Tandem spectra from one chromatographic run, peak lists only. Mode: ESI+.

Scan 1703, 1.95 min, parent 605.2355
```text
(529.207) 2
(545.208) 2
(589.200) 100
(605.230) 22
```

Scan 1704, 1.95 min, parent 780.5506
```text
(86.099) 1
(184.073) 74
(605.220) 5
(780.544) 100
```

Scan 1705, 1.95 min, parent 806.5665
```text
(184.075) 57
(780.540) 14
(806.559) 100
```

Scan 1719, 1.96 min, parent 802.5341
```text
(86.101) 2
(184.073) 68
(185.077) 1
(743.450) 2
(800.496) 8
(802.525) 100
```

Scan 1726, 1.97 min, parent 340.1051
```text
(60.044) 5
(96.084) 8
(97.033) 5
(101.063) 7
(114.095) 7
(136.065) 100
(209.166) 25
(223.109) 8
(227.175) 15
(322.245) 18
```

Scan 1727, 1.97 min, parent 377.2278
```text
(68.053) 6
(81.069) 6
(83.090) 6
(86.096) 6
(136.067) 13
(206.122) 13
(209.164) 13
(322.250) 19
(359.216) 25
(377.222) 100
```

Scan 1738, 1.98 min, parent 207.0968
```text
(42.036) 7
(60.047) 100
(70.030) 4
(102.057) 15
(120.067) 15
(130.052) 4
```

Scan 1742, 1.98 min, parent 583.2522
```text
(144.099) 2
(236.151) 24
(243.145) 8
(269.128) 10
(341.115) 4
(502.359) 17
(520.360) 100
(550.260) 4
(551.262) 5
(565.247) 3
```

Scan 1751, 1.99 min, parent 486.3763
```text
(70.070) 10
(86.096) 10
(123.082) 5
(127.038) 5
(171.109) 10
(197.134) 10
(236.149) 84
(286.180) 10
(468.365) 42
(486.375) 100
```

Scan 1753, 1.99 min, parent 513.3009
```text
(70.066) 25
(155.082) 49
(203.137) 18
(268.165) 26
(297.195) 31
(325.196) 22
(357.208) 100
(396.256) 40
(414.233) 25
(424.248) 49
```

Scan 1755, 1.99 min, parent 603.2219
```text
(236.147) 11
(498.198) 3
(499.208) 4
(504.361) 19
(522.375) 98
(525.193) 2
(527.191) 7
(544.198) 3
(585.202) 2
(603.216) 100
```

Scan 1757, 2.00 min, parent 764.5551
```text
(102.127) 1
(184.071) 100
(185.075) 1
(197.037) 1
(359.259) 3
(387.278) 3
(623.485) 16
(691.259) 3
(754.522) 73
(764.553) 53
```

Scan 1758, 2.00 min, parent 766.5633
```text
(86.096) 1
(184.073) 100
(623.499) 2
(625.504) 4
(764.553) 2
```

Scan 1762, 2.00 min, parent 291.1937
```text
(67.053) 100
(69.077) 100
(81.073) 100
(91.058) 100
(93.079) 100
(97.066) 100
(107.092) 100
(109.069) 100
(113.063) 100
(117.069) 100
```

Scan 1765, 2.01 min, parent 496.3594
```text
(89.061) 7
(126.024) 4
(133.085) 6
(236.149) 100
(237.158) 4
(283.183) 6
(476.336) 14
(478.338) 40
(494.350) 43
(496.355) 96
```

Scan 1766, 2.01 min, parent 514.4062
```text
(70.070) 26
(126.023) 16
(236.149) 50
(357.211) 26
(358.213) 38
(397.269) 26
(425.256) 26
(478.350) 21
(496.349) 100
(514.406) 52
```

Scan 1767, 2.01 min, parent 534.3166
```text
(86.096) 25
(123.116) 25
(160.113) 50
(199.139) 50
(200.146) 50
(320.200) 50
(425.247) 75
(472.303) 50
(490.325) 50
(514.399) 100
```

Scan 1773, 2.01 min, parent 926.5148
```text
(184.075) 20
(780.528) 2
(802.521) 10
(806.551) 100
```

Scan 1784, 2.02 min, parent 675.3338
```text
(86.096) 1
(236.149) 11
(289.085) 4
(300.158) 1
(332.123) 1
(360.117) 24
(473.198) 22
(502.337) 11
(520.357) 100
(586.273) 3
```

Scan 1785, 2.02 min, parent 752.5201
```text
(184.073) 100
(473.192) 1
(752.513) 87
```

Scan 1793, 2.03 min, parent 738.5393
```text
(184.075) 100
(313.270) 2
(591.351) 1
(597.473) 13
(738.535) 52
```

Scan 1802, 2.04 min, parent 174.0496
```text
(42.036) 22
(43.030) 5
(67.043) 7
(82.067) 4
(86.028) 17
(92.050) 9
(93.059) 100
(94.067) 15
(110.063) 6
(125.048) 13
```

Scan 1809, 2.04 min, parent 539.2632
```text
(236.151) 2
(282.054) 1
(283.046) 1
(284.047) 1
(482.382) 3
(500.390) 13
(509.240) 1
(511.271) 1
(539.256) 100
```

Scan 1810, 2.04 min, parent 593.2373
```text
(124.082) 1
(181.115) 1
(251.131) 1
(418.040) 1
(489.218) 1
(509.246) 1
(533.217) 1
(539.260) 31
(549.245) 2
(593.229) 100
```

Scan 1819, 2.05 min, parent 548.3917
```text
(236.149) 11
(504.361) 22
(522.372) 100
(530.380) 1
```

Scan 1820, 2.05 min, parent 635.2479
```text
(236.149) 3
(360.125) 5
(473.195) 2
(530.371) 5
(548.247) 2
(548.379) 6
(589.196) 2
(604.214) 2
(633.295) 2
(635.241) 100
```

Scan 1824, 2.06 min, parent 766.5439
```text
(86.101) 1
(125.004) 1
(184.075) 100
(623.491) 7
(625.503) 11
(764.537) 1
(766.536) 81
```

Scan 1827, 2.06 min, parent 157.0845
```text
(41.043) 33
(42.035) 33
(43.022) 67
(53.042) 33
(57.057) 33
(95.066) 67
(114.030) 100
(115.062) 67
(124.088) 67
(130.073) 100
```

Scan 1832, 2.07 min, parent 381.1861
```text
(86.099) 77
(97.029) 17
(115.041) 25
(120.081) 25
(136.064) 100
(157.041) 17
(161.052) 42
(181.079) 17
(237.158) 34
(377.239) 25
```

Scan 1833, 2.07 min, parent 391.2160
```text
(71.089) 14
(72.083) 10
(86.101) 19
(149.023) 100
(157.045) 10
(159.071) 10
(167.030) 14
(171.077) 10
(213.131) 10
(242.160) 10
```

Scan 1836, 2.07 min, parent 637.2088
```text
(144.104) 7
(184.077) 7
(236.149) 25
(435.333) 11
(453.339) 62
(480.378) 19
(490.309) 7
(498.379) 100
(619.228) 11
(637.201) 75
```

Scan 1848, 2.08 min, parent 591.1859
```text
(236.144) 16
(502.340) 20
(520.357) 100
(547.185) 1
```

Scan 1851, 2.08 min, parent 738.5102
```text
(44.052) 1
(60.087) 1
(86.101) 2
(184.075) 100
(313.267) 5
(359.259) 2
(585.487) 2
(597.480) 90
(726.501) 59
(738.515) 37
```

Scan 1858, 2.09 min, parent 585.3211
```text
(72.083) 9
(169.094) 46
(236.144) 13
(240.176) 17
(268.163) 38
(314.206) 23
(326.164) 23
(357.205) 100
(397.199) 30
(494.347) 43
```

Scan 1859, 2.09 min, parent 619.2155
```text
(189.123) 1
(268.170) 1
(286.175) 2
(314.203) 1
(357.211) 3
(360.127) 1
(361.125) 4
(496.273) 2
(585.256) 3
(619.211) 100
```

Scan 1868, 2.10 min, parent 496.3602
```text
(89.061) 7
(133.085) 8
(162.118) 4
(236.146) 52
(237.158) 4
(238.153) 4
(476.342) 7
(478.344) 31
(494.344) 37
(496.355) 100
```

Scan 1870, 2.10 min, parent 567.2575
```text
(236.149) 20
(313.272) 11
(435.330) 6
(453.345) 6
(480.362) 14
(498.367) 52
(507.256) 6
(539.256) 6
(549.238) 49
(567.256) 100
```

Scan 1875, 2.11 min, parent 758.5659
```text
(184.073) 84
(185.077) 5
(186.080) 2
(742.534) 6
(758.557) 100
```

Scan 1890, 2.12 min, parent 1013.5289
```text
(313.272) 1
(507.262) 100
(507.398) 1
(520.360) 1
(529.245) 32
(991.544) 2
(1010.430) 1
```

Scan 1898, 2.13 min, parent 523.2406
```text
(83.088) 2
(95.088) 2
(111.120) 2
(195.005) 100
(210.979) 74
(236.149) 4
(313.275) 99
(467.201) 3
(505.362) 7
(507.253) 19
```

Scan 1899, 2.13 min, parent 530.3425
```text
(46.069) 6
(83.090) 1
(175.100) 1
(198.979) 1
(199.112) 2
(210.977) 5
(313.273) 100
(344.219) 2
(523.236) 2
(523.365) 2
```

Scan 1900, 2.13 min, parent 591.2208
```text
(313.268) 5
(515.212) 1
(531.213) 1
(547.221) 1
(591.214) 100
```

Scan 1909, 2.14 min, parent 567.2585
```text
(86.097) 2
(195.005) 46
(257.245) 2
(313.275) 59
(436.193) 2
(507.262) 14
(523.256) 11
(539.262) 4
(549.245) 24
(567.253) 100
```

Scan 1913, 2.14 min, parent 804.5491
```text
(86.101) 2
(142.097) 1
(184.073) 46
(185.075) 2
(621.482) 1
(743.446) 4
(745.455) 2
(784.521) 1
(802.537) 24
(804.540) 100
```

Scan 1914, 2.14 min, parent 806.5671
```text
(184.075) 59
(804.544) 4
(806.558) 100
```

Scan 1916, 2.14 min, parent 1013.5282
```text
(184.071) 9
(185.054) 2
(346.132) 3
(527.627) 3
(529.242) 100
(647.498) 3
(771.489) 3
(830.548) 34
(995.584) 3
(1013.515) 88
```

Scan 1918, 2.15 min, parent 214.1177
```text
(56.051) 11
(66.036) 16
(69.075) 5
(70.071) 26
(83.067) 100
(86.106) 5
(97.081) 5
(98.101) 5
(100.074) 5
(141.054) 11
```

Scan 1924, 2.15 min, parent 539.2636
```text
(236.151) 1
(281.049) 1
(282.058) 1
(283.053) 1
(284.047) 1
(418.042) 1
(428.319) 1
(446.344) 2
(509.233) 1
(539.256) 100
```

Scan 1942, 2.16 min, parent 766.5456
```text
(86.100) 1
(184.075) 100
(599.494) 1
(625.511) 14
(740.541) 5
(766.536) 76
```

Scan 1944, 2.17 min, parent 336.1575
```text
(56.053) 41
(57.037) 20
(72.086) 20
(74.065) 100
(89.065) 20
(90.059) 20
(110.096) 20
(122.063) 20
(155.117) 51
(219.133) 30
```

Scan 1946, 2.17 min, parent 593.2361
```text
(144.103) 1
(236.149) 7
(369.289) 1
(428.203) 1
(456.363) 4
(474.372) 34
(517.224) 1
(533.213) 1
(549.248) 2
(593.235) 100
```

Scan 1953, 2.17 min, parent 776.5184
```text
(86.100) 2
(184.073) 58
(186.084) 2
(359.264) 2
(529.249) 2
(593.444) 5
(635.518) 2
(717.431) 12
(774.485) 14
(776.509) 100
```

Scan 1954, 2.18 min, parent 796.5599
```text
(125.001) 3
(184.075) 100
(184.180) 2
(185.083) 3
(312.087) 3
(313.268) 3
(717.443) 5
(776.509) 27
(778.519) 60
(796.560) 88
```

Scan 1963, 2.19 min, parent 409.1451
```text
(114.056) 10
(142.049) 7
(166.073) 100
(169.045) 14
(174.079) 14
(212.054) 4
(216.088) 4
(244.083) 13
(349.130) 4
(409.143) 5
```

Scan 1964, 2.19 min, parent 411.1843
```text
(69.039) 11
(71.072) 11
(96.044) 11
(166.075) 100
(167.076) 22
(169.051) 22
(198.155) 22
(244.079) 22
(381.171) 22
(393.165) 55
```

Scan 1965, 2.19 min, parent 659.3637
```text
(118.064) 12
(130.068) 3
(157.078) 12
(158.062) 9
(175.089) 100
(313.273) 7
(381.168) 1
(393.168) 1
(411.181) 1
(599.247) 1
```

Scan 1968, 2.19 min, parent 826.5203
```text
(184.077) 37
(185.077) 2
(313.270) 2
(339.283) 4
(342.066) 2
(623.495) 21
(764.541) 10
(767.447) 6
(808.571) 8
(826.515) 100
```

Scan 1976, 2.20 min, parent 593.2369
```text
(72.084) 1
(144.066) 1
(161.093) 1
(533.193) 1
(549.251) 1
(575.210) 1
(591.422) 1
(593.231) 100
```

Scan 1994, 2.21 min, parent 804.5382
```text
(86.100) 1
(184.075) 24
(185.069) 1
(319.034) 1
(745.455) 5
(780.543) 6
(798.247) 2
(798.536) 14
(802.067) 2
(804.532) 100
```

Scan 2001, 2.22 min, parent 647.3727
```text
(169.094) 8
(197.136) 8
(268.165) 8
(277.159) 8
(313.268) 8
(359.224) 8
(397.241) 100
(431.238) 12
(544.306) 25
(647.366) 41
```

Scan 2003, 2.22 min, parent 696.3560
```text
(86.100) 3
(89.061) 7
(133.089) 4
(137.051) 3
(180.050) 10
(184.073) 56
(212.078) 100
(313.270) 21
(678.494) 66
(679.403) 7
```

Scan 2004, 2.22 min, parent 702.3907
```text
(141.066) 16
(147.075) 20
(173.094) 9
(184.075) 71
(196.052) 7
(201.090) 30
(212.082) 16
(218.113) 100
(549.248) 7
(679.403) 7
```

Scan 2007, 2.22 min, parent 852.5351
```text
(104.106) 3
(125.004) 3
(184.073) 58
(185.070) 10
(315.273) 3
(367.183) 3
(368.175) 7
(468.313) 3
(730.514) 100
(834.562) 10
```

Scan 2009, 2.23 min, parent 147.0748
```text
(44.018) 50
(57.060) 50
(60.046) 100
(64.929) 100
(65.043) 100
(91.059) 100
(92.054) 100
(100.078) 100
(102.084) 100
(120.049) 100
```

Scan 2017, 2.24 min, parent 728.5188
```text
(184.075) 100
(244.066) 1
(313.278) 1
(718.527) 3
(728.510) 63
```

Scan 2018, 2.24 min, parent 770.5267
```text
(86.095) 1
(98.989) 1
(124.999) 1
(168.073) 1
(180.138) 1
(184.071) 83
(313.273) 4
(728.510) 100
(752.505) 20
(770.529) 34
```

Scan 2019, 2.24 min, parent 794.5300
```text
(184.071) 100
(185.081) 6
(292.120) 6
(313.263) 6
(507.266) 6
(565.247) 6
(752.501) 11
(770.521) 21
(776.517) 16
(794.535) 93
```

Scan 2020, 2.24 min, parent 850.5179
```text
(184.071) 72
(239.086) 4
(321.166) 4
(366.220) 4
(685.441) 8
(726.490) 12
(776.501) 16
(794.515) 28
(832.562) 33
(850.507) 100
```

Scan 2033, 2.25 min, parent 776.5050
```text
(104.102) 2
(184.077) 100
(185.072) 2
(278.180) 4
(351.218) 4
(533.243) 10
(704.292) 6
(704.505) 45
(744.252) 4
(758.550) 10
```

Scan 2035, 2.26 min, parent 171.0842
```text
(56.053) 5
(86.040) 8
(87.022) 7
(95.063) 30
(96.070) 40
(109.079) 100
(124.065) 7
(127.038) 67
(128.044) 50
(129.048) 8
```

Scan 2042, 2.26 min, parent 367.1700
```text
(55.059) 7
(69.039) 4
(72.083) 26
(85.031) 4
(87.048) 4
(97.031) 7
(100.112) 4
(115.042) 11
(136.064) 100
(161.048) 31
```

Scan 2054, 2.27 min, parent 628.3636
```text
(133.085) 51
(136.064) 51
(252.111) 100
(253.114) 51
(339.200) 67
(410.244) 67
(415.254) 51
(458.245) 84
(509.293) 84
(607.202) 98
```

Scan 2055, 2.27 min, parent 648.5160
```text
(164.072) 25
(181.118) 25
(184.075) 75
(230.254) 50
(300.192) 50
(397.253) 100
(398.245) 100
(420.295) 50
(470.283) 50
(628.255) 75
```

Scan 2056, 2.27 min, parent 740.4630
```text
(89.063) 18
(133.089) 38
(177.122) 9
(184.071) 100
(221.139) 14
(397.241) 14
(599.484) 40
(648.521) 23
(723.410) 34
(740.457) 53
```

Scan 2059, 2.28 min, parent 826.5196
```text
(184.075) 100
(185.077) 6
(340.065) 6
(342.058) 6
(502.287) 6
(766.264) 12
(778.535) 54
(796.525) 37
(808.575) 54
(809.475) 12
```

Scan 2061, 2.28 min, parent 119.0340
```text
(41.043) 20
(42.041) 20
(43.024) 10
(58.069) 20
(59.052) 100
(65.012) 20
(81.937) 10
(91.062) 10
(92.026) 20
(119.038) 10
```

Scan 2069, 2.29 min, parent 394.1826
```text
(45.038) 9
(89.060) 29
(90.059) 14
(133.089) 19
(136.064) 100
(143.081) 50
(182.134) 19
(183.112) 14
(195.124) 19
(252.105) 19
```

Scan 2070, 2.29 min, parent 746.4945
```text
(136.062) 17
(161.094) 11
(184.075) 100
(262.141) 32
(277.183) 17
(351.218) 22
(383.240) 28
(431.165) 11
(714.443) 17
(728.510) 17
```

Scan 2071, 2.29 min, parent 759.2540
```text
(169.043) 6
(184.075) 100
(185.075) 9
(197.043) 9
(221.084) 9
(281.049) 9
(504.103) 12
(586.216) 9
(746.557) 12
(759.243) 70
```

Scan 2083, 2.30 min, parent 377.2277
```text
(67.059) 15
(72.083) 15
(75.056) 15
(79.056) 15
(86.101) 15
(120.082) 15
(136.070) 15
(157.045) 15
(359.219) 23
(377.228) 100
```

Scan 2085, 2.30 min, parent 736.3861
```text
(117.057) 2
(136.064) 52
(168.075) 2
(184.077) 2
(234.091) 2
(252.114) 100
(313.278) 2
(339.286) 7
(507.260) 2
(595.466) 2
```

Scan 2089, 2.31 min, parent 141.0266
```text
(41.041) 50
(42.035) 100
(43.020) 100
(55.019) 100
(58.033) 50
(67.055) 50
(70.067) 100
(77.041) 100
(81.047) 100
(95.085) 100
```

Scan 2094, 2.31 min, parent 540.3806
```text
(89.063) 18
(133.095) 9
(177.111) 9
(281.054) 9
(283.058) 9
(327.201) 18
(415.366) 30
(522.360) 14
(533.272) 18
(540.386) 100
```

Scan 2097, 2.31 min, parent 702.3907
```text
(83.063) 3
(84.049) 3
(90.057) 3
(184.073) 16
(200.106) 75
(201.088) 36
(218.113) 100
(503.302) 7
(549.235) 8
(650.520) 7
```

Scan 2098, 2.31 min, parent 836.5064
```text
(184.073) 61
(200.101) 6
(201.084) 6
(218.115) 10
(352.093) 4
(357.068) 4
(702.440) 6
(702.556) 10
(818.500) 8
(836.504) 100
```

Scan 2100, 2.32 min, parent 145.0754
```text
(41.043) 11
(44.017) 43
(55.058) 22
(57.074) 63
(82.071) 18
(83.053) 38
(91.058) 10
(100.079) 100
(111.046) 41
(118.069) 23
```

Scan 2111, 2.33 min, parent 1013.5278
```text
(184.081) 2
(313.272) 3
(314.276) 2
(339.288) 4
(340.290) 2
(351.220) 2
(431.174) 2
(529.239) 100
(768.513) 3
(786.518) 14
```

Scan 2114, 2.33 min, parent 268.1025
```text
(59.054) 3
(124.051) 5
(133.053) 5
(136.065) 100
(163.060) 5
(178.075) 30
(180.089) 38
(191.078) 7
(208.080) 22
(250.092) 44
```

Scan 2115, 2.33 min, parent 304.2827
```text
(60.047) 53
(69.074) 27
(72.084) 53
(91.058) 27
(111.120) 66
(113.061) 40
(114.093) 66
(154.072) 27
(178.073) 66
(250.098) 100
```

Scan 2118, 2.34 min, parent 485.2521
```text
(69.073) 1
(81.072) 1
(83.087) 2
(95.087) 2
(109.103) 2
(155.014) 1
(313.272) 100
```

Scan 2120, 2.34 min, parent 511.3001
```text
(313.275) 100
(339.288) 8
(449.264) 1
```

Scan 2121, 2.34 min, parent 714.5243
```text
(135.113) 5
(167.079) 5
(168.076) 10
(184.073) 35
(185.081) 10
(229.055) 5
(230.247) 100
(313.270) 25
(314.281) 10
(339.290) 25
```

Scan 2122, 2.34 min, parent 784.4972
```text
(133.087) 12
(177.118) 8
(184.075) 100
(185.073) 12
(221.138) 8
(230.254) 12
(300.088) 8
(351.210) 8
(766.493) 16
(767.454) 21
```

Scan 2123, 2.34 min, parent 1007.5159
```text
(184.075) 4
(210.974) 3
(300.124) 3
(313.265) 3
(507.269) 6
(523.236) 100
(677.243) 6
(766.489) 3
(767.442) 4
(784.466) 10
```

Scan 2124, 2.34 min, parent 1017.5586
```text
(313.270) 12
(361.270) 6
(507.272) 100
(523.236) 88
(532.253) 12
(533.271) 83
(677.217) 12
(915.457) 12
(985.429) 18
(1007.493) 31
```

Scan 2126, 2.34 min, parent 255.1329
```text
(82.071) 67
(109.078) 67
(110.066) 67
(111.058) 100
(126.023) 67
(127.093) 67
(137.064) 67
(151.088) 67
(152.076) 67
(157.043) 67
```

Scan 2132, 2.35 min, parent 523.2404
```text
(81.072) 4
(83.090) 3
(176.997) 3
(192.961) 4
(195.005) 62
(210.975) 62
(313.273) 100
(415.226) 4
(507.257) 34
(523.234) 31
```

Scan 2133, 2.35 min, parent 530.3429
```text
(46.068) 5
(95.088) 1
(109.101) 1
(170.064) 1
(198.973) 3
(210.979) 2
(247.065) 1
(313.270) 100
(449.256) 2
(523.240) 2
```

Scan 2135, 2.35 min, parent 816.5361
```text
(184.073) 100
(314.144) 7
(332.202) 7
(351.221) 11
(369.219) 15
(619.495) 11
(742.501) 15
(760.254) 26
(760.568) 30
(798.541) 15
```

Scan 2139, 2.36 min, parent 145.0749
```text
(41.043) 9
(44.017) 41
(55.057) 23
(57.073) 50
(82.068) 19
(83.051) 25
(91.056) 13
(100.080) 100
(111.049) 35
(118.071) 22
```

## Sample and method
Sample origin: Haliotis discus hannai
Mass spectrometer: ABI Sciex 5600 TripleTOF
Study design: Juvenile Pacific abalone were acclimated at 10 °C or 30 °C for 62 days, then exposed to acute 31 °C heat stress. Hepatopancreas metabolomes were compared before and after heat exposure to study metabolic adaptation to heat.
Treatment: 31 °C acute heat for 3 hours
Method: positive ion mode, HILIC
Material: hepatopancreas
Acclimation: 30 °C for 62 days
This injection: chromatography: HILIC; Acquity UPLC BEH Amide (100 x 2.1mm, 1.7µm)
Title: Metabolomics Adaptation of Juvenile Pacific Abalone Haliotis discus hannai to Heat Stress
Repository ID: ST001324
